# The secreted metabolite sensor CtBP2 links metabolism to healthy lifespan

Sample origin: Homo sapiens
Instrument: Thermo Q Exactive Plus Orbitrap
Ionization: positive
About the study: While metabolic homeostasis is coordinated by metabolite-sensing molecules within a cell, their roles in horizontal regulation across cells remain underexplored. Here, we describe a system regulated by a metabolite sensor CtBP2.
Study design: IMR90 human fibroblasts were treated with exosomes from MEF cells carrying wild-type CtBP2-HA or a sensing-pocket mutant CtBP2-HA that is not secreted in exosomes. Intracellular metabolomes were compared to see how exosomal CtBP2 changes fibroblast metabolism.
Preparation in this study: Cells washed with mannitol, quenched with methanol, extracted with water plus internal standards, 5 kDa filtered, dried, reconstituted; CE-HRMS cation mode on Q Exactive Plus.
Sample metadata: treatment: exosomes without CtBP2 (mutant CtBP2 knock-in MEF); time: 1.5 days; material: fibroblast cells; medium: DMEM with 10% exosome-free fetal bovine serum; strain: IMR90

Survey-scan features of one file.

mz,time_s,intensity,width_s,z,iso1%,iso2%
623.032,118,1.5e5,102,-,-,-
150.969,129,3.2e5,5,1,2,2
150.969,161,1.7e5,36,-,-,-
622.029,176,1.2e6,101,-,-,-
290.847,194,1.1e7,3,-,-,-
542.731,194,4.8e6,3,1,7,40
458.770,194,4.3e6,3,1,5,33
374.808,194,3.4e6,3,1,4,29
626.692,194,1.8e6,3,1,32,50
710.653,194,8.9e5,3,1,67,67
668.673,194,6.0e5,2,-,-,-
794.614,194,4.9e5,2,-,-,-
752.632,194,4.1e5,2,-,-,-
584.711,194,3.8e5,2,-,-,-
836.593,194,3.1e5,2,-,-,-
878.574,194,2.6e5,3,-,-,-
122.924,195,1.2e7,4,-,-,-
292.845,195,2.7e6,4,1,4,11
208.884,195,1.3e6,5,-,-,-
669.672,195,5.2e5,3,1,53,21
753.632,195,5.2e5,3,1,68,24
795.613,195,4.4e5,3,1,79,28
546.727,195,4.3e5,4,1,8,12
837.592,195,3.7e5,2,1,65,35
585.710,195,3.2e5,3,1,48,-
880.573,195,2.9e5,3,1,33,19
60.302,195,2.6e5,3,-,-,-
462.765,195,2.5e5,5,1,5,10
124.922,196,1.5e6,3,-,-,-
65.060,196,3.3e5,5,-,-,-
124.922,196,1.3e6,5,-,-,-
122.924,198,2.6e6,2,-,-,-
659.985,198,7.9e5,15,1,15,15
124.923,199,6.1e5,3,-,-,-
122.924,199,1.0e6,2,-,-,-
206.886,205,3.3e5,2,-,-,-
290.847,205,3.1e5,2,1,3,35
150.969,205,2.6e5,2,1,2,3
124.923,205,1.6e5,2,-,-,-
156.042,205,1.5e5,12,-,-,-
708.112,209,2.1e5,3,1,16,2
102.115,210,1.8e5,2,-,-,-
122.924,218,1.8e5,2,-,-,-
150.969,235,1.5e5,18,-,-,-
138.991,244,3.9e5,2,-,-,-
166.986,244,2.4e6,2,1,2,1
146.996,244,7.1e5,2,-,-,-
181.002,244,6.0e5,2,1,5,1
165.007,244,5.0e5,2,1,3,2
250.938,244,2.1e5,2,-,-,-
143.997,244,1.9e5,2,-,-,-
209.033,244,1.8e5,2,1,5,-
125.986,244,1.6e5,2,-,-,-
194.981,244,1.5e5,3,-,-,-
84.960,245,1.0e7,2,1,2,1
102.970,245,2.0e6,2,1,2,1
134.996,245,1.1e6,2,-,-,-
153.007,245,5.0e5,3,1,2,-
88.953,245,2.4e5,2,-,-,-
84.960,245,3.7e6,2,1,5,3
65.060,245,3.1e5,2,1,3,-
622.029,250,9.3e5,47,-,-,-
681.076,257,3.5e5,2,1,12,2
362.926,258,7.0e5,3,1,5,3
430.913,258,5.9e5,3,-,-,-
498.901,258,4.5e5,3,1,7,2
566.888,258,2.9e5,3,1,9,2
634.875,258,1.6e5,3,-,-,-
644.010,259,3.9e5,5,1,13,2
88.990,262,4.9e5,3,-,-,-
133.999,262,4.7e5,2,-,-,-
149.011,262,2.6e5,3,-,-,-
119.019,263,2.0e7,2,1,13,14
133.034,263,5.6e6,3,1,12,13
247.014,263,9.1e5,3,1,24,28
87.993,263,4.8e5,3,-,-,-
128.019,263,3.9e5,3,1,11,-
166.025,263,3.8e5,3,1,17,5
134.995,263,2.7e5,2,-,-,-
142.035,263,1.7e5,3,-,-,-
137.029,263,7.5e6,3,1,0,1
232.999,263,2.4e6,3,1,3,25
218.983,263,2.3e6,2,1,2,26
123.014,263,1.8e6,2,1,1,13
138.030,263,8.5e5,3,1,12,3
234.000,263,5.5e5,3,-,-,-
134.995,263,5.4e5,3,-,-,-
219.984,263,4.9e5,2,1,4,12
153.006,263,4.6e5,3,-,-,-
152.009,263,3.6e5,3,1,13,-
152.047,263,3.4e5,3,-,-,-
124.014,263,2.2e5,3,-,-,-
70.980,263,1.6e5,3,-,-,-
138.030,264,8.5e5,4,1,12,3
179.003,264,1.7e5,2,1,15,10
119.019,264,1.6e7,3,1,17,1
153.043,264,8.2e5,4,-,-,-
152.046,264,7.3e5,4,1,11,-
149.029,264,6.6e5,4,1,4,11
134.035,264,5.1e5,3,-,-,-
166.025,264,3.9e5,3,1,16,5
179.040,264,2.7e5,4,1,12,-
193.055,264,1.5e5,4,1,4,18
65.060,265,4.9e5,4,1,3,-
137.029,265,4.1e6,2,-,-,-
106.004,265,1.5e5,3,-,-,-
659.984,267,4.3e5,15,1,12,7
158.963,274,4.2e5,2,1,2,-
162.959,274,1.5e5,2,-,-,-
321.249,283,4.2e5,2,-,-,-
162.132,283,2.5e5,2,1,2,-
201.196,291,1.8e5,2,1,11,-
150.969,292,1.8e5,6,1,2,-
659.984,292,2.9e5,13,1,13,8
622.029,295,1.0e6,60,-,-,-
62.060,299,2.6e5,2,1,2,-
683.080,299,2.4e5,2,1,16,2
265.111,307,1.6e6,2,1,13,5
298.187,308,1.6e5,2,1,12,-
114.060,317,1.6e5,2,-,-,-
123.594,319,1.1e6,2,1,0,-
246.181,319,3.4e5,2,1,11,-
116.070,320,2.4e5,2,1,6,-
147.116,322,1.6e5,2,-,-,-
104.107,323,8.2e6,3,1,5,-
293.218,323,5.9e5,3,1,11,-
65.060,323,3.2e5,2,1,3,-
147.116,323,2.0e5,3,-,-,-
148.109,323,1.9e5,2,1,7,-
147.109,323,1.7e5,2,-,-,-
130.086,323,1.6e6,3,1,5,-
622.029,330,9.0e5,10,-,-,-
659.984,331,1.6e5,9,1,12,7
176.122,334,1.4e6,3,1,2,-
175.119,334,2.4e7,2,1,0,-
176.116,334,3.3e5,2,1,8,-
349.230,334,1.9e5,3,1,11,-
200.076,335,1.7e6,3,2,16,-
399.144,335,1.4e6,2,1,15,4
298.096,335,3.4e5,2,1,12,3
65.060,335,3.4e5,2,1,2,-
102.055,335,2.3e5,3,1,4,-
189.160,337,2.9e5,2,1,9,-
659.984,338,1.9e5,7,1,12,7
343.144,340,2.8e5,7,1,5,-
269.135,343,2.7e5,2,-,-,-
130.602,343,2.1e5,2,-,-,-
156.076,343,3.4e7,3,1,0,-
157.080,343,2.3e6,2,1,3,-
311.146,343,9.0e5,2,1,11,-
157.073,343,3.5e5,3,1,7,-
110.071,344,1.0e6,2,1,5,-
90.055,344,5.2e5,2,1,0,1
139.086,344,6.5e5,2,1,2,1
65.060,344,3.0e5,5,1,4,-
141.102,345,1.1e6,2,1,18,1
143.118,345,8.7e5,2,1,19,-
138.074,345,5.6e5,2,1,6,11
90.055,345,1.9e6,2,1,0,-
254.149,345,1.5e5,4,1,11,-
139.086,346,6.9e6,3,1,0,-
143.118,346,2.5e6,2,1,7,-
138.074,346,8.8e5,2,1,4,5
114.128,346,7.5e5,3,1,6,-
112.112,346,5.5e5,3,1,7,-
140.090,346,4.7e5,3,1,4,4
130.122,346,2.5e5,3,1,6,-
145.133,346,2.4e5,3,1,5,-
128.107,346,2.0e5,3,1,8,-
273.134,346,1.9e5,2,1,14,-
122.060,346,1.8e5,2,1,9,-
141.102,346,2.8e6,2,1,7,-
144.605,349,2.3e5,2,-,-,-
262.139,349,2.2e5,2,1,10,-
123.055,350,6.3e5,2,1,6,1
170.092,352,2.0e5,2,1,11,-
659.984,354,1.6e5,10,1,13,-
115.086,356,1.5e5,2,1,10,-
136.062,358,1.5e5,2,1,13,-
106.086,359,1.3e6,2,1,5,-
203.150,359,1.8e5,2,1,7,-
86.060,361,1.8e5,3,1,3,-
118.086,361,1.5e5,19,-,-,-
725.091,361,1.5e5,3,1,18,-
659.984,365,1.8e5,15,1,13,8
188.115,367,3.8e5,2,2,21,-
118.123,371,1.9e5,2,1,6,-
150.969,371,3.5e5,2,1,2,-
118.086,378,8.6e5,2,1,5,-
146.117,379,2.1e5,2,-,-,-
146.117,381,1.2e6,3,1,7,-
198.602,383,1.8e5,3,2,15,-
659.984,383,1.8e5,5,-,-,-
150.112,387,1.6e5,2,1,5,-
122.081,388,9.1e6,2,1,3,1
118.086,388,1.6e5,11,-,-,-
131.118,391,2.5e5,2,1,6,-
76.039,391,2.9e7,2,1,0,1
77.042,391,7.4e5,3,-,-,-
76.039,392,2.9e7,2,1,0,1
